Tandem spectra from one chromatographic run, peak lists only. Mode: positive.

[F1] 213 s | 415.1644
{mz=123.0420 int=6 | mz=153.0250 int=5 | mz=171.0371 int=4 | mz=189.0427 int=7 | mz=209.0482 int=19 | mz=209.0798 int=3 | mz=211.0940 int=3 | mz=227.0598 int=62 | mz=228.0619 int=4 | mz=245.0704 int=100 | mz=246.0756 int=8 | mz=247.0731 int=7 | mz=263.0816 int=75 | mz=264.0815 int=8 | mz=281.0901 int=5 | mz=339.1372 int=3 | mz=415.1654 int=9}

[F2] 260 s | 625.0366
{mz=393.9700 int=3 | mz=413.9786 int=2 | mz=455.9878 int=2 | mz=475.9940 int=3 | mz=477.9886 int=6 | mz=540.0068 int=14 | mz=541.0069 int=2 | mz=558.0174 int=4 | mz=622.0288 int=100 | mz=623.0317 int=21}

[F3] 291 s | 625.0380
{mz=331.9544 int=2 | mz=393.9697 int=3 | mz=413.9765 int=2 | mz=455.9881 int=3 | mz=475.9932 int=3 | mz=477.9905 int=5 | mz=540.0060 int=12 | mz=541.0079 int=2 | mz=558.0170 int=5 | mz=622.0286 int=100 | mz=623.0317 int=18}

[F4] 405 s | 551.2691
{mz=121.0654 int=8 | mz=123.0407 int=32 | mz=137.0959 int=9 | mz=163.1096 int=7 | mz=181.0831 int=13 | mz=197.0798 int=16 | mz=251.1234 int=11 | mz=309.1362 int=11 | mz=319.1123 int=7 | mz=351.1750 int=8 | mz=365.1545 int=8 | mz=423.2137 int=7 | mz=491.3323 int=7 | mz=523.2734 int=20 | mz=524.2735 int=7 | mz=525.2861 int=9 | mz=549.3682 int=9 | mz=551.2682 int=100}

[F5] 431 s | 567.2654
{mz=123.0433 int=10 | mz=169.0445 int=7 | mz=195.0994 int=9 | mz=197.0777 int=9 | mz=209.0746 int=12 | mz=237.1120 int=7 | mz=263.1248 int=8 | mz=265.1036 int=9 | mz=267.1207 int=18 | mz=269.1389 int=7 | mz=479.2380 int=8 | mz=495.2772 int=13 | mz=519.2314 int=12 | mz=523.2676 int=59 | mz=524.2783 int=13 | mz=537.2473 int=13 | mz=563.8586 int=10 | mz=565.2453 int=100}

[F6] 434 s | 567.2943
{mz=123.0399 int=4 | mz=137.0554 int=4 | mz=153.0556 int=3 | mz=163.0709 int=3 | mz=197.0786 int=3 | mz=249.1081 int=3 | mz=251.1260 int=3 | mz=267.1212 int=4 | mz=293.1359 int=4 | mz=321.2456 int=3 | mz=323.1460 int=3 | mz=494.2644 int=4 | mz=508.2858 int=4 | mz=523.2717 int=8 | mz=524.2715 int=4 | mz=565.2456 int=14 | mz=565.3451 int=3 | mz=567.2964 int=100}

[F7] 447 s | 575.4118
{mz=79.0555 int=3 | mz=123.0420 int=5 | mz=137.0575 int=6 | mz=157.0174 int=3 | mz=181.0839 int=5 | mz=195.1021 int=4 | mz=197.0786 int=5 | mz=237.1090 int=8 | mz=239.1287 int=5 | mz=253.1407 int=5 | mz=293.1402 int=3 | mz=295.1439 int=3 | mz=313.1644 int=4 | mz=329.1530 int=3 | mz=535.2710 int=21 | mz=573.2574 int=4 | mz=573.3674 int=5 | mz=575.4125 int=100}

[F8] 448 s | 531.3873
{mz=123.0413 int=13 | mz=137.0599 int=4 | mz=139.0765 int=3 | mz=179.0673 int=6 | mz=181.0834 int=4 | mz=193.0825 int=3 | mz=197.0795 int=6 | mz=223.0939 int=3 | mz=225.0707 int=3 | mz=251.1275 int=4 | mz=253.1033 int=3 | mz=255.1237 int=3 | mz=285.1317 int=3 | mz=295.1504 int=3 | mz=329.1599 int=3 | mz=341.1636 int=3 | mz=529.3335 int=3 | mz=531.3864 int=100}

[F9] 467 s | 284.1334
{mz=190.1003 int=60 | mz=195.0907 int=50 | mz=196.0988 int=81 | mz=197.1071 int=35 | mz=202.0975 int=51 | mz=203.1068 int=64 | mz=204.1151 int=51 | mz=210.1131 int=44 | mz=211.1188 int=35 | mz=216.0961 int=55 | mz=217.1062 int=45 | mz=218.1301 int=77 | mz=223.0861 int=37 | mz=230.0953 int=100 | mz=231.1196 int=36 | mz=238.1113 int=35 | mz=240.1259 int=63 | mz=252.1248 int=54}

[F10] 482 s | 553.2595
{mz=123.0411 int=28 | mz=181.0845 int=9 | mz=193.0816 int=8 | mz=195.1020 int=11 | mz=235.1289 int=10 | mz=237.1101 int=13 | mz=253.1091 int=9 | mz=267.1198 int=8 | mz=279.1227 int=10 | mz=297.1234 int=9 | mz=311.1445 int=9 | mz=313.1617 int=8 | mz=478.2375 int=11 | mz=479.2496 int=8 | mz=550.4153 int=10 | mz=550.6319 int=13 | mz=551.2661 int=100 | mz=553.2594 int=62}

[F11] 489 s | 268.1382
{mz=188.0813 int=11 | mz=194.0826 int=14 | mz=195.0934 int=15 | mz=196.0993 int=16 | mz=197.1067 int=11 | mz=201.0889 int=17 | mz=202.0997 int=63 | mz=203.1060 int=23 | mz=204.1146 int=13 | mz=209.1067 int=49 | mz=210.1137 int=42 | mz=211.1212 int=12 | mz=216.0986 int=37 | mz=217.1236 int=15 | mz=223.1066 int=26 | mz=224.1124 int=30 | mz=231.1200 int=11 | mz=238.1280 int=100}

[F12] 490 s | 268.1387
{mz=188.0842 int=8 | mz=194.0847 int=17 | mz=195.0918 int=42 | mz=196.1003 int=13 | mz=197.1088 int=10 | mz=202.0990 int=84 | mz=203.1083 int=27 | mz=204.1147 int=12 | mz=209.1060 int=58 | mz=210.1142 int=33 | mz=216.0973 int=47 | mz=217.1215 int=27 | mz=223.1045 int=24 | mz=224.1134 int=18 | mz=224.1281 int=20 | mz=230.1127 int=8 | mz=231.1182 int=8 | mz=238.1270 int=100}

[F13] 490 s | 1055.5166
{mz=521.2543 int=34 | mz=522.2556 int=10 | mz=535.2704 int=100 | mz=536.2749 int=36 | mz=537.2756 int=7 | mz=579.2313 int=2}

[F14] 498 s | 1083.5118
{mz=535.2697 int=100 | mz=536.2729 int=39 | mz=537.2789 int=10 | mz=538.2841 int=2}

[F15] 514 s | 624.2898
{mz=393.9718 int=3 | mz=455.9881 int=3 | mz=475.9922 int=3 | mz=477.9885 int=6 | mz=540.0060 int=13 | mz=545.2557 int=7 | mz=546.2580 int=3 | mz=558.0157 int=5 | mz=573.2490 int=2 | mz=605.2757 int=5 | mz=622.0284 int=100 | mz=624.2880 int=3}

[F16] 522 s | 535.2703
{mz=123.0424 int=4 | mz=137.0570 int=3 | mz=179.1031 int=2 | mz=181.0823 int=2 | mz=193.0825 int=2 | mz=237.1111 int=2 | mz=255.1175 int=3 | mz=447.2207 int=2 | mz=463.2865 int=3 | mz=476.2570 int=4 | mz=507.2774 int=4 | mz=508.2799 int=2 | mz=532.4370 int=2 | mz=533.2574 int=5 | mz=533.3318 int=2 | mz=533.3773 int=3 | mz=533.4181 int=2 | mz=535.2704 int=100}

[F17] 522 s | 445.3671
{mz=107.0848 int=16 | mz=121.1018 int=13 | mz=123.0421 int=18 | mz=133.1032 int=11 | mz=135.1163 int=17 | mz=147.1158 int=12 | mz=149.0954 int=12 | mz=161.1310 int=19 | mz=165.0901 int=21 | mz=181.0810 int=25 | mz=197.0796 int=12 | mz=237.1072 int=15 | mz=237.1438 int=11 | mz=255.1194 int=14 | mz=429.3749 int=11 | mz=442.3772 int=24 | mz=443.2282 int=12 | mz=445.3629 int=100}

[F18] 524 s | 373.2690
{mz=99.0443 int=5 | mz=107.0857 int=5 | mz=111.0808 int=6 | mz=121.0652 int=4 | mz=121.1038 int=4 | mz=123.0825 int=10 | mz=137.0587 int=4 | mz=151.1477 int=4 | mz=181.0800 int=6 | mz=183.0992 int=4 | mz=209.0769 int=5 | mz=319.1892 int=5 | mz=373.2679 int=100}

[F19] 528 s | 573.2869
{mz=123.0418 int=100 | mz=137.0580 int=56 | mz=181.0843 int=78 | mz=193.0836 int=43 | mz=195.0980 int=54 | mz=197.0791 int=57 | mz=209.0779 int=44 | mz=223.0913 int=46 | mz=235.1300 int=29 | mz=237.1102 int=54 | mz=255.1205 int=54 | mz=267.1208 int=29 | mz=285.2793 int=32 | mz=286.2850 int=34 | mz=295.1511 int=41 | mz=311.1428 int=26 | mz=571.3036 int=26 | mz=573.2852 int=28}

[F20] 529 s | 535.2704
{mz=123.0420 int=7 | mz=137.0576 int=4 | mz=181.0841 int=3 | mz=183.0632 int=2 | mz=195.0984 int=2 | mz=197.0784 int=5 | mz=209.0793 int=2 | mz=211.0948 int=2 | mz=223.0940 int=2 | mz=237.1104 int=2 | mz=255.1206 int=5 | mz=463.2888 int=3 | mz=476.2562 int=3 | mz=477.2571 int=2 | mz=507.2764 int=4 | mz=533.2593 int=3 | mz=533.3825 int=2 | mz=535.2701 int=100}

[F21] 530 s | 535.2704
{mz=123.0418 int=9 | mz=137.0573 int=3 | mz=181.0835 int=4 | mz=183.0617 int=2 | mz=195.0988 int=3 | mz=197.0771 int=5 | mz=237.1085 int=3 | mz=255.1212 int=6 | mz=329.1564 int=2 | mz=403.1943 int=2 | mz=462.2426 int=2 | mz=463.2857 int=3 | mz=476.2583 int=3 | mz=507.2751 int=4 | mz=533.2564 int=2 | mz=533.3518 int=2 | mz=533.3850 int=2 | mz=535.2696 int=100}

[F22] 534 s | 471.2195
{mz=123.0413 int=100 | mz=137.0566 int=30 | mz=139.0755 int=21 | mz=165.0517 int=22 | mz=179.1030 int=32 | mz=181.0838 int=48 | mz=193.0823 int=25 | mz=197.0783 int=53 | mz=207.1000 int=40 | mz=209.0775 int=92 | mz=223.0965 int=22 | mz=237.1106 int=46 | mz=239.0888 int=27 | mz=251.1223 int=22 | mz=255.1194 int=29 | mz=267.1208 int=38 | mz=283.1107 int=20 | mz=471.2166 int=24}

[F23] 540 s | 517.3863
{mz=123.0414 int=14 | mz=123.0816 int=3 | mz=137.0568 int=5 | mz=165.0510 int=3 | mz=179.0700 int=3 | mz=181.0838 int=9 | mz=183.0617 int=4 | mz=195.0989 int=6 | mz=197.0788 int=6 | mz=237.1097 int=6 | mz=251.1272 int=2 | mz=255.1216 int=6 | mz=269.1340 int=3 | mz=271.1161 int=3 | mz=515.2507 int=3 | mz=515.3550 int=5 | mz=515.4051 int=5 | mz=517.3853 int=100}

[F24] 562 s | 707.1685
{mz=123.0417 int=24 | mz=137.0570 int=15 | mz=181.0833 int=21 | mz=195.0995 int=11 | mz=197.0795 int=16 | mz=235.1312 int=12 | mz=237.1079 int=12 | mz=251.1258 int=17 | mz=253.1384 int=10 | mz=255.1197 int=16 | mz=269.1344 int=10 | mz=271.1147 int=10 | mz=295.1480 int=9 | mz=329.1591 int=13 | mz=524.5045 int=9 | mz=705.3701 int=10 | mz=705.4943 int=10 | mz=707.1691 int=100}

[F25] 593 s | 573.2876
{mz=121.0623 int=35 | mz=123.0420 int=100 | mz=137.0579 int=79 | mz=179.0685 int=38 | mz=181.0826 int=64 | mz=195.0999 int=63 | mz=197.0781 int=56 | mz=235.1321 int=38 | mz=237.1093 int=63 | mz=255.1191 int=74 | mz=264.2675 int=39 | mz=267.1198 int=39 | mz=282.2793 int=67 | mz=295.1535 int=44 | mz=300.2906 int=39 | mz=329.1589 int=74 | mz=554.5201 int=37 | mz=571.3101 int=40}

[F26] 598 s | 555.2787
{mz=123.0411 int=14 | mz=137.0558 int=7 | mz=181.0838 int=12 | mz=193.0818 int=7 | mz=195.0998 int=5 | mz=197.0786 int=8 | mz=209.0802 int=5 | mz=237.1107 int=8 | mz=250.2526 int=17 | mz=262.2532 int=100 | mz=263.2562 int=22 | mz=264.2633 int=8 | mz=270.2805 int=5 | mz=280.2651 int=15 | mz=295.1512 int=8 | mz=311.1471 int=5 | mz=536.5032 int=9 | mz=553.2911 int=5}

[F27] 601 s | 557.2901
{mz=123.0419 int=37 | mz=181.0818 int=32 | mz=195.0998 int=24 | mz=197.0795 int=25 | mz=237.1089 int=21 | mz=240.2679 int=22 | mz=252.2689 int=59 | mz=253.2718 int=17 | mz=255.1201 int=18 | mz=266.2839 int=19 | mz=267.2328 int=63 | mz=270.2794 int=50 | mz=271.2809 int=16 | mz=295.1535 int=24 | mz=518.4943 int=18 | mz=536.5052 int=100 | mz=537.5073 int=53 | mz=538.5173 int=42}

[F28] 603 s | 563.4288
{mz=123.0423 int=29 | mz=137.0584 int=12 | mz=181.0831 int=13 | mz=193.0815 int=9 | mz=197.0779 int=11 | mz=209.0796 int=8 | mz=211.0961 int=8 | mz=223.0950 int=10 | mz=251.1277 int=12 | mz=267.1569 int=37 | mz=282.2795 int=11 | mz=295.1546 int=9 | mz=307.1516 int=8 | mz=310.3116 int=8 | mz=313.1641 int=8 | mz=561.3958 int=11 | mz=561.4449 int=15 | mz=563.4278 int=100}

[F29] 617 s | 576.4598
{mz=123.0412 int=12 | mz=137.0573 int=8 | mz=177.0539 int=4 | mz=179.0705 int=4 | mz=181.0823 int=12 | mz=195.0987 int=7 | mz=197.0798 int=10 | mz=209.0770 int=4 | mz=211.0937 int=4 | mz=237.1101 int=9 | mz=239.1250 int=5 | mz=251.1257 int=4 | mz=253.1437 int=4 | mz=255.1191 int=7 | mz=295.1520 int=6 | mz=329.1606 int=7 | mz=334.2344 int=8 | mz=576.4598 int=100}

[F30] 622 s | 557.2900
{mz=123.0411 int=100 | mz=137.0587 int=64 | mz=177.0884 int=34 | mz=181.0823 int=71 | mz=195.0980 int=58 | mz=197.0786 int=47 | mz=209.0790 int=46 | mz=235.1306 int=35 | mz=237.1109 int=75 | mz=255.1194 int=45 | mz=264.2674 int=50 | mz=267.1210 int=41 | mz=295.1539 int=51 | mz=312.2529 int=38 | mz=536.5013 int=52 | mz=538.5163 int=59 | mz=555.2709 int=35 | mz=557.2962 int=51}

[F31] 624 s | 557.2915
{mz=123.0406 int=100 | mz=137.0573 int=58 | mz=181.0826 int=74 | mz=183.0630 int=31 | mz=195.0987 int=53 | mz=197.0788 int=53 | mz=209.0794 int=52 | mz=223.0930 int=38 | mz=237.1086 int=74 | mz=251.1232 int=39 | mz=255.1204 int=46 | mz=284.2934 int=31 | mz=295.1490 int=51 | mz=536.5038 int=33 | mz=538.5185 int=78 | mz=539.5248 int=33 | mz=555.3136 int=37 | mz=557.2961 int=32}

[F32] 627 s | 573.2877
{mz=123.0423 int=100 | mz=137.0583 int=53 | mz=179.0681 int=32 | mz=181.0829 int=65 | mz=183.0623 int=29 | mz=195.0987 int=43 | mz=197.0782 int=48 | mz=209.0781 int=29 | mz=237.1091 int=49 | mz=255.1208 int=58 | mz=266.2856 int=29 | mz=284.2946 int=46 | mz=295.1513 int=36 | mz=329.1559 int=47 | mz=552.5323 int=66 | mz=553.5366 int=28 | mz=571.5045 int=99 | mz=573.2863 int=34}

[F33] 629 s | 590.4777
{mz=123.0412 int=12 | mz=137.0567 int=8 | mz=181.0843 int=9 | mz=195.0987 int=10 | mz=197.0786 int=9 | mz=209.0795 int=6 | mz=211.0941 int=5 | mz=223.0963 int=4 | mz=237.1082 int=9 | mz=251.1270 int=4 | mz=255.1212 int=7 | mz=271.1153 int=4 | mz=329.1588 int=9 | mz=348.2507 int=7 | mz=587.4964 int=4 | mz=588.4630 int=5 | mz=588.4993 int=4 | mz=590.4764 int=100}

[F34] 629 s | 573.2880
{mz=123.0417 int=100 | mz=137.0574 int=58 | mz=181.0851 int=93 | mz=183.0616 int=33 | mz=193.0838 int=34 | mz=195.0995 int=60 | mz=197.0782 int=41 | mz=209.0775 int=42 | mz=211.0950 int=47 | mz=237.1117 int=60 | mz=255.1211 int=54 | mz=269.1340 int=34 | mz=284.2946 int=47 | mz=313.1596 int=34 | mz=329.1564 int=55 | mz=552.5302 int=50 | mz=553.5392 int=33 | mz=571.4990 int=99}

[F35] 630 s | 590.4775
{mz=123.0415 int=18 | mz=137.0565 int=10 | mz=181.0833 int=10 | mz=193.0844 int=6 | mz=195.1003 int=7 | mz=197.0796 int=10 | mz=209.0823 int=6 | mz=211.0917 int=7 | mz=237.1108 int=6 | mz=255.1186 int=7 | mz=269.1361 int=5 | mz=311.1465 int=6 | mz=329.1586 int=12 | mz=341.1561 int=5 | mz=348.2514 int=7 | mz=588.4688 int=7 | mz=588.5071 int=7 | mz=590.4770 int=100}

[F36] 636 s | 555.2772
{mz=123.0411 int=100 | mz=137.0579 int=36 | mz=179.0687 int=44 | mz=181.0835 int=79 | mz=193.0836 int=34 | mz=195.0994 int=29 | mz=209.0793 int=53 | mz=223.0938 int=29 | mz=235.1323 int=29 | mz=237.1095 int=93 | mz=251.1258 int=37 | mz=255.1187 int=36 | mz=266.2838 int=37 | mz=284.2963 int=76 | mz=295.1503 int=40 | mz=311.1451 int=32 | mz=538.5165 int=69 | mz=539.5245 int=36}

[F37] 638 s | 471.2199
{mz=123.0416 int=100 | mz=137.0579 int=41 | mz=163.0729 int=31 | mz=179.0688 int=34 | mz=181.0828 int=69 | mz=183.0633 int=29 | mz=193.0827 int=32 | mz=195.0995 int=27 | mz=197.0776 int=25 | mz=209.0782 int=63 | mz=211.0964 int=26 | mz=223.0942 int=35 | mz=237.1096 int=42 | mz=267.1214 int=38 | mz=281.1332 int=27 | mz=283.1162 int=23 | mz=469.2428 int=25 | mz=471.2148 int=25}

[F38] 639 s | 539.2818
{mz=123.0412 int=38 | mz=181.0831 int=31 | mz=193.0825 int=19 | mz=195.0990 int=27 | mz=209.0785 int=20 | mz=235.1295 int=19 | mz=237.1091 int=24 | mz=242.2475 int=52 | mz=264.2686 int=36 | mz=278.2831 int=41 | mz=295.1521 int=25 | mz=296.2948 int=76 | mz=297.2974 int=21 | mz=520.5095 int=100 | mz=521.5133 int=39 | mz=522.5165 int=30 | mz=537.2710 int=16 | mz=539.2761 int=15}

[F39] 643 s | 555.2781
{mz=123.0418 int=100 | mz=137.0569 int=35 | mz=181.0831 int=89 | mz=193.0830 int=51 | mz=195.0988 int=54 | mz=197.0791 int=46 | mz=209.0768 int=43 | mz=223.0958 int=28 | mz=235.1281 int=31 | mz=237.1096 int=75 | mz=251.1259 int=37 | mz=255.1190 int=44 | mz=267.1192 int=30 | mz=295.1525 int=42 | mz=309.1682 int=32 | mz=351.1781 int=27 | mz=553.2939 int=40 | mz=555.2739 int=26}

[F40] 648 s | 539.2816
{mz=123.0419 int=69 | mz=181.0825 int=38 | mz=193.0832 int=28 | mz=195.1001 int=27 | mz=197.0788 int=33 | mz=235.1295 int=26 | mz=237.1085 int=44 | mz=242.2471 int=27 | mz=256.2625 int=52 | mz=266.2834 int=54 | mz=284.2946 int=89 | mz=285.2983 int=28 | mz=295.1509 int=32 | mz=296.2961 int=36 | mz=351.1772 int=26 | mz=520.5057 int=37 | mz=522.5238 int=100 | mz=523.5270 int=36}

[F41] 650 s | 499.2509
{mz=123.0409 int=100 | mz=137.0585 int=42 | mz=177.0873 int=30 | mz=179.0679 int=41 | mz=179.1051 int=25 | mz=181.0836 int=78 | mz=183.0630 int=28 | mz=193.0824 int=34 | mz=195.1007 int=51 | mz=197.0788 int=41 | mz=209.0770 int=24 | mz=223.0943 int=33 | mz=235.1292 int=27 | mz=237.1110 int=93 | mz=251.1276 int=28 | mz=255.1208 int=54 | mz=295.1498 int=41 | mz=499.2471 int=38}

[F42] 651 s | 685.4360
{mz=123.0414 int=2 | mz=137.0568 int=2 | mz=181.0836 int=1 | mz=193.0822 int=1 | mz=197.0776 int=1 | mz=209.0788 int=1 | mz=211.0942 int=1 | mz=223.0938 int=1 | mz=237.1117 int=1 | mz=255.1205 int=1 | mz=311.1462 int=1 | mz=323.1451 int=1 | mz=329.1580 int=1 | mz=341.1586 int=1 | mz=369.1856 int=1 | mz=381.1893 int=1 | mz=385.1805 int=1 | mz=685.4358 int=100}

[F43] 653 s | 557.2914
{mz=123.0415 int=100 | mz=137.0577 int=60 | mz=179.1046 int=31 | mz=181.0841 int=100 | mz=183.0623 int=30 | mz=193.0840 int=45 | mz=195.0985 int=54 | mz=197.0777 int=52 | mz=209.0797 int=39 | mz=223.0921 int=31 | mz=235.1303 int=37 | mz=237.1094 int=59 | mz=239.1265 int=28 | mz=251.1251 int=36 | mz=253.1392 int=28 | mz=255.1205 int=57 | mz=295.1516 int=43 | mz=555.3080 int=30}

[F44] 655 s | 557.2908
{mz=121.0620 int=26 | mz=123.0419 int=100 | mz=137.0600 int=41 | mz=181.0836 int=58 | mz=183.0639 int=29 | mz=193.0829 int=29 | mz=195.0985 int=58 | mz=197.0789 int=37 | mz=209.0795 int=27 | mz=223.0936 int=33 | mz=235.1281 int=27 | mz=237.1084 int=71 | mz=253.1407 int=23 | mz=255.1205 int=33 | mz=295.1510 int=47 | mz=311.1454 int=28 | mz=555.2733 int=28 | mz=557.2988 int=32}

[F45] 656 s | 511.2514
{mz=121.0622 int=24 | mz=123.0423 int=100 | mz=137.0577 int=46 | mz=181.0827 int=53 | mz=183.0635 int=29 | mz=193.0829 int=38 | mz=195.0990 int=41 | mz=197.0784 int=49 | mz=209.0782 int=46 | mz=223.0959 int=35 | mz=237.1097 int=56 | mz=251.0907 int=26 | mz=251.1275 int=34 | mz=255.1180 int=24 | mz=267.1215 int=65 | mz=295.1529 int=24 | mz=509.2411 int=30 | mz=511.2548 int=40}

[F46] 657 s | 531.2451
{mz=123.0414 int=100 | mz=137.0573 int=59 | mz=179.0686 int=22 | mz=181.0848 int=33 | mz=183.0622 int=20 | mz=193.0856 int=16 | mz=195.0994 int=31 | mz=197.0791 int=50 | mz=209.0793 int=27 | mz=211.0962 int=35 | mz=237.1117 int=28 | mz=255.1212 int=41 | mz=267.1233 int=19 | mz=295.1502 int=19 | mz=311.1449 int=16 | mz=329.1599 int=21 | mz=529.2780 int=34 | mz=529.4180 int=22}

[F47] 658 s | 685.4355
{mz=685.4353 int=100}

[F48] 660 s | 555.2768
{mz=123.0425 int=100 | mz=137.0570 int=40 | mz=179.1034 int=28 | mz=181.0833 int=89 | mz=193.0843 int=47 | mz=195.0995 int=63 | mz=197.0779 int=35 | mz=209.0777 int=57 | mz=223.0948 int=32 | mz=237.1092 int=76 | mz=251.1255 int=42 | mz=255.1190 int=38 | mz=267.1201 int=30 | mz=295.1528 int=59 | mz=296.2931 int=47 | mz=534.5251 int=62 | mz=535.5278 int=35 | mz=553.2929 int=26}

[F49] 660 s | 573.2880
{mz=123.0428 int=100 | mz=137.0576 int=37 | mz=177.0879 int=19 | mz=181.0833 int=54 | mz=193.0828 int=26 | mz=195.0974 int=26 | mz=197.0792 int=37 | mz=209.0786 int=21 | mz=237.1095 int=40 | mz=253.1433 int=20 | mz=255.1215 int=44 | mz=295.1527 int=24 | mz=311.1462 int=33 | mz=313.1609 int=27 | mz=329.1561 int=33 | mz=571.2959 int=30 | mz=571.4765 int=21 | mz=573.2906 int=22}

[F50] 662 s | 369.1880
{mz=121.0625 int=36 | mz=123.0420 int=60 | mz=137.0575 int=25 | mz=165.0523 int=18 | mz=179.0682 int=58 | mz=179.1042 int=19 | mz=181.0834 int=46 | mz=183.0634 int=50 | mz=195.0987 int=24 | mz=197.0785 int=20 | mz=209.0798 int=40 | mz=223.0924 int=22 | mz=237.1100 int=100 | mz=255.1196 int=28 | mz=309.1635 int=30 | mz=367.1780 int=24 | mz=367.2117 int=16 | mz=369.1861 int=31}

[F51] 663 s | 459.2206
{mz=121.0619 int=22 | mz=123.0415 int=100 | mz=137.0569 int=72 | mz=179.0672 int=19 | mz=181.0835 int=52 | mz=183.0623 int=62 | mz=193.0854 int=15 | mz=195.0996 int=26 | mz=197.0777 int=43 | mz=209.0787 int=16 | mz=251.1262 int=14 | mz=253.1039 int=17 | mz=255.1203 int=68 | mz=269.1348 int=31 | mz=325.1600 int=17 | mz=329.1558 int=37 | mz=457.3533 int=20 | mz=459.2271 int=22}

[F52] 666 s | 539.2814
{mz=123.0406 int=99 | mz=137.0571 int=43 | mz=179.0682 int=55 | mz=181.0848 int=100 | mz=187.1238 int=39 | mz=193.0839 int=47 | mz=195.0988 int=58 | mz=197.0799 int=42 | mz=209.0797 int=34 | mz=221.1147 int=37 | mz=223.0928 int=42 | mz=235.1284 int=47 | mz=237.1106 int=77 | mz=251.1246 int=34 | mz=255.1210 int=36 | mz=295.1489 int=53 | mz=537.2665 int=38 | mz=539.2803 int=39}

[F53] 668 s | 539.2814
{mz=123.0417 int=84 | mz=137.0562 int=45 | mz=177.0889 int=31 | mz=181.0830 int=75 | mz=193.0828 int=39 | mz=195.0996 int=57 | mz=197.0796 int=35 | mz=209.0777 int=50 | mz=223.0945 int=56 | mz=235.1293 int=38 | mz=237.1091 int=61 | mz=251.1251 int=37 | mz=267.1187 int=31 | mz=282.2802 int=100 | mz=293.1370 int=33 | mz=295.1523 int=69 | mz=537.2598 int=47 | mz=539.2882 int=35}

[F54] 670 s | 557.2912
{mz=123.0421 int=100 | mz=137.0572 int=64 | mz=165.0525 int=30 | mz=179.0679 int=38 | mz=181.0843 int=97 | mz=195.1002 int=46 | mz=197.0792 int=58 | mz=209.0794 int=53 | mz=211.0961 int=34 | mz=223.0943 int=43 | mz=235.1310 int=32 | mz=237.1089 int=58 | mz=251.1264 int=44 | mz=253.1411 int=36 | mz=255.1205 int=45 | mz=295.1524 int=54 | mz=311.1472 int=41 | mz=536.5408 int=36}

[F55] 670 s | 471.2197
{mz=121.0632 int=20 | mz=123.0416 int=100 | mz=137.0568 int=26 | mz=179.0662 int=20 | mz=179.1031 int=22 | mz=181.0831 int=60 | mz=183.0625 int=40 | mz=193.0825 int=44 | mz=195.0993 int=31 | mz=197.0782 int=30 | mz=209.0782 int=93 | mz=223.0934 int=26 | mz=237.1102 int=31 | mz=255.1198 int=34 | mz=267.1211 int=34 | mz=281.1367 int=19 | mz=283.1171 int=26 | mz=469.2650 int=31}

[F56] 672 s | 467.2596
{mz=123.0417 int=100 | mz=163.0726 int=27 | mz=177.0885 int=27 | mz=179.0683 int=44 | mz=179.1027 int=42 | mz=181.0841 int=56 | mz=193.0834 int=52 | mz=195.0999 int=46 | mz=205.0836 int=28 | mz=209.0779 int=65 | mz=221.1141 int=38 | mz=223.0955 int=60 | mz=235.1287 int=47 | mz=237.1103 int=86 | mz=251.1247 int=28 | mz=295.1505 int=51 | mz=465.2411 int=58 | mz=467.2633 int=44}

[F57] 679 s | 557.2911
{mz=123.0430 int=100 | mz=137.0571 int=52 | mz=179.1033 int=24 | mz=181.0828 int=61 | mz=193.0813 int=27 | mz=195.1000 int=47 | mz=197.0785 int=42 | mz=223.0931 int=42 | mz=235.1294 int=32 | mz=237.1095 int=72 | mz=251.1267 int=30 | mz=253.1046 int=24 | mz=253.1416 int=24 | mz=255.1191 int=37 | mz=295.1524 int=39 | mz=309.1693 int=27 | mz=311.1457 int=33 | mz=557.2963 int=23}

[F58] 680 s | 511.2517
{mz=123.0422 int=100 | mz=137.0583 int=34 | mz=179.0682 int=29 | mz=179.1041 int=25 | mz=181.0831 int=46 | mz=193.0834 int=36 | mz=195.0988 int=39 | mz=197.0779 int=42 | mz=209.0783 int=53 | mz=223.0943 int=38 | mz=235.1301 int=36 | mz=237.1085 int=51 | mz=251.1248 int=29 | mz=267.1207 int=38 | mz=325.1620 int=27 | mz=509.2453 int=27 | mz=509.3086 int=25 | mz=511.2481 int=24}

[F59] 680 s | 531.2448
{mz=121.0629 int=27 | mz=123.0416 int=100 | mz=137.0581 int=59 | mz=179.0685 int=36 | mz=181.0826 int=60 | mz=193.0831 int=47 | mz=195.1010 int=48 | mz=197.0794 int=50 | mz=209.0771 int=39 | mz=211.0934 int=34 | mz=237.1095 int=31 | mz=251.1250 int=22 | mz=255.1192 int=72 | mz=269.1372 int=25 | mz=529.2628 int=25 | mz=529.3598 int=23 | mz=529.4144 int=24 | mz=529.4564 int=28}

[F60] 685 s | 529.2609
{mz=123.0421 int=100 | mz=137.0568 int=53 | mz=177.0887 int=22 | mz=179.0682 int=23 | mz=181.0828 int=57 | mz=193.0816 int=26 | mz=195.0989 int=34 | mz=197.0788 int=46 | mz=209.0794 int=59 | mz=211.0939 int=33 | mz=223.0942 int=35 | mz=237.1088 int=39 | mz=251.1265 int=31 | mz=255.1207 int=42 | mz=267.1207 int=49 | mz=295.1494 int=26 | mz=527.2782 int=23 | mz=529.2638 int=34}

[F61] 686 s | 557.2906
{mz=123.0416 int=100 | mz=137.0573 int=48 | mz=179.0675 int=32 | mz=181.0824 int=62 | mz=193.0828 int=31 | mz=195.0982 int=79 | mz=197.0788 int=49 | mz=209.0773 int=45 | mz=221.1131 int=29 | mz=235.1309 int=45 | mz=237.1106 int=58 | mz=239.1237 int=27 | mz=251.1263 int=36 | mz=255.1198 int=30 | mz=295.1531 int=47 | mz=311.1451 int=46 | mz=555.2834 int=29 | mz=557.2944 int=40}

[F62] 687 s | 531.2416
{mz=121.0623 int=25 | mz=123.0415 int=100 | mz=137.0573 int=64 | mz=179.0687 int=21 | mz=181.0844 int=54 | mz=183.0627 int=21 | mz=193.0845 int=43 | mz=195.0989 int=54 | mz=197.0783 int=72 | mz=209.0795 int=41 | mz=211.0935 int=50 | mz=237.1099 int=34 | mz=251.1244 int=21 | mz=253.1037 int=32 | mz=255.1214 int=62 | mz=267.1202 int=26 | mz=529.2679 int=35 | mz=529.4395 int=23}

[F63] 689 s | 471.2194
{mz=121.0621 int=17 | mz=123.0415 int=100 | mz=137.0571 int=51 | mz=177.0842 int=18 | mz=179.0684 int=22 | mz=181.0839 int=66 | mz=183.0623 int=25 | mz=193.0848 int=47 | mz=197.0776 int=48 | mz=207.0971 int=33 | mz=209.0773 int=64 | mz=221.1146 int=20 | mz=223.0925 int=25 | mz=237.1104 int=35 | mz=267.1212 int=33 | mz=281.1348 int=31 | mz=295.1568 int=19 | mz=469.2369 int=18}

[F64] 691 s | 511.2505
{mz=121.0608 int=21 | mz=123.0422 int=100 | mz=137.0567 int=28 | mz=163.0746 int=21 | mz=165.0527 int=22 | mz=179.0704 int=27 | mz=181.0844 int=32 | mz=193.0821 int=50 | mz=195.0982 int=20 | mz=197.0800 int=19 | mz=209.0782 int=45 | mz=223.0952 int=29 | mz=237.1102 int=51 | mz=251.1277 int=21 | mz=265.1036 int=22 | mz=267.1221 int=30 | mz=293.1356 int=20 | mz=509.2581 int=36}

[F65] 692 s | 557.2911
{mz=123.0422 int=100 | mz=137.0575 int=38 | mz=179.0685 int=34 | mz=181.0832 int=72 | mz=195.0985 int=45 | mz=197.0787 int=39 | mz=209.0811 int=24 | mz=223.0921 int=29 | mz=235.1308 int=23 | mz=237.1092 int=53 | mz=251.1242 int=23 | mz=255.1209 int=26 | mz=267.1186 int=24 | mz=295.1513 int=54 | mz=309.1673 int=23 | mz=311.1446 int=25 | mz=555.3094 int=25 | mz=557.2958 int=31}

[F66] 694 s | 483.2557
{mz=123.0419 int=100 | mz=137.0571 int=35 | mz=163.0727 int=29 | mz=179.0668 int=35 | mz=181.0830 int=75 | mz=195.0994 int=50 | mz=197.0787 int=31 | mz=209.0783 int=29 | mz=223.0950 int=32 | mz=235.1295 int=32 | mz=237.1098 int=87 | mz=251.1249 int=32 | mz=293.1366 int=26 | mz=295.1519 int=68 | mz=353.1895 int=24 | mz=481.2419 int=27 | mz=481.2811 int=33 | mz=483.2548 int=48}

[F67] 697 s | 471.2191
{mz=123.0421 int=100 | mz=137.0567 int=22 | mz=165.0517 int=24 | mz=179.0686 int=27 | mz=181.0833 int=50 | mz=183.0634 int=29 | mz=193.0818 int=26 | mz=195.0975 int=46 | mz=197.0782 int=42 | mz=207.0960 int=23 | mz=209.0768 int=57 | mz=211.0935 int=21 | mz=223.0944 int=43 | mz=237.1107 int=34 | mz=255.1208 int=29 | mz=267.1205 int=36 | mz=325.1601 int=21 | mz=469.2513 int=25}

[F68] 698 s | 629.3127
{mz=123.0418 int=100 | mz=137.0575 int=65 | mz=179.0681 int=37 | mz=181.0829 int=57 | mz=193.0797 int=28 | mz=195.1015 int=45 | mz=197.0777 int=57 | mz=209.0812 int=29 | mz=237.1094 int=48 | mz=251.1252 int=28 | mz=253.1048 int=36 | mz=255.1207 int=52 | mz=295.1521 int=45 | mz=311.1461 int=32 | mz=323.1457 int=37 | mz=325.1656 int=34 | mz=329.1576 int=84 | mz=627.3373 int=27}

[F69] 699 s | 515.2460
{mz=123.0415 int=100 | mz=137.0574 int=32 | mz=177.0896 int=18 | mz=181.0831 int=67 | mz=183.0643 int=29 | mz=193.0841 int=30 | mz=195.0995 int=40 | mz=197.0781 int=62 | mz=209.0776 int=33 | mz=211.0948 int=20 | mz=223.0934 int=20 | mz=235.1289 int=18 | mz=237.1092 int=52 | mz=251.1249 int=36 | mz=255.1204 int=53 | mz=267.1202 int=26 | mz=295.1539 int=21 | mz=325.1621 int=27}

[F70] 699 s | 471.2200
{mz=123.0417 int=100 | mz=137.0565 int=49 | mz=165.0508 int=26 | mz=177.0887 int=22 | mz=179.0683 int=29 | mz=181.0826 int=60 | mz=193.0810 int=29 | mz=195.0987 int=27 | mz=197.0800 int=44 | mz=209.0786 int=80 | mz=211.0936 int=29 | mz=221.1151 int=25 | mz=223.0962 int=37 | mz=237.1098 int=50 | mz=251.0892 int=23 | mz=255.1168 int=30 | mz=267.1192 int=36 | mz=469.2389 int=23}

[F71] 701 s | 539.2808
{mz=123.0410 int=100 | mz=137.0569 int=26 | mz=177.0879 int=31 | mz=179.0679 int=28 | mz=181.0826 int=65 | mz=193.0833 int=43 | mz=195.0991 int=49 | mz=197.0798 int=40 | mz=209.0783 int=39 | mz=221.1143 int=31 | mz=223.0940 int=45 | mz=235.1295 int=33 | mz=237.1105 int=69 | mz=251.1271 int=41 | mz=293.1728 int=26 | mz=295.1499 int=57 | mz=537.2606 int=36 | mz=539.2818 int=39}

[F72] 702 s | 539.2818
{mz=123.0426 int=100 | mz=137.0571 int=41 | mz=179.0677 int=33 | mz=181.0840 int=67 | mz=195.0983 int=53 | mz=197.0761 int=30 | mz=209.0788 int=49 | mz=223.0953 int=48 | mz=235.1308 int=35 | mz=237.1095 int=68 | mz=251.1268 int=49 | mz=277.1429 int=37 | mz=293.1375 int=33 | mz=295.1515 int=41 | mz=351.1801 int=35 | mz=537.2610 int=47 | mz=537.2980 int=39 | mz=539.2821 int=34}

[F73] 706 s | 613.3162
{mz=123.0419 int=100 | mz=137.0573 int=39 | mz=179.0680 int=26 | mz=181.0833 int=79 | mz=195.0983 int=75 | mz=197.0791 int=52 | mz=209.0794 int=45 | mz=221.1146 int=35 | mz=235.1305 int=45 | mz=237.1094 int=61 | mz=251.1238 int=30 | mz=255.1200 int=44 | mz=295.1536 int=53 | mz=309.1657 int=26 | mz=311.1469 int=41 | mz=313.1610 int=40 | mz=329.1568 int=56 | mz=613.3120 int=28}

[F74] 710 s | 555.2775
{mz=123.0420 int=100 | mz=137.0578 int=43 | mz=179.0665 int=34 | mz=181.0840 int=79 | mz=193.0824 int=52 | mz=195.0981 int=61 | mz=197.0788 int=35 | mz=209.0785 int=46 | mz=221.1146 int=32 | mz=223.0933 int=40 | mz=237.1092 int=73 | mz=251.1245 int=38 | mz=255.1187 int=43 | mz=267.1185 int=43 | mz=295.1509 int=50 | mz=552.6365 int=33 | mz=553.2932 int=39 | mz=555.2796 int=42}

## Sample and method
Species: Ceratotherium simum simum
Acquired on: maXis
Preparation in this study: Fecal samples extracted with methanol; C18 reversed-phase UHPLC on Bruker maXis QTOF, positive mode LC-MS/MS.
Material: feces
Extract: methanol
Method: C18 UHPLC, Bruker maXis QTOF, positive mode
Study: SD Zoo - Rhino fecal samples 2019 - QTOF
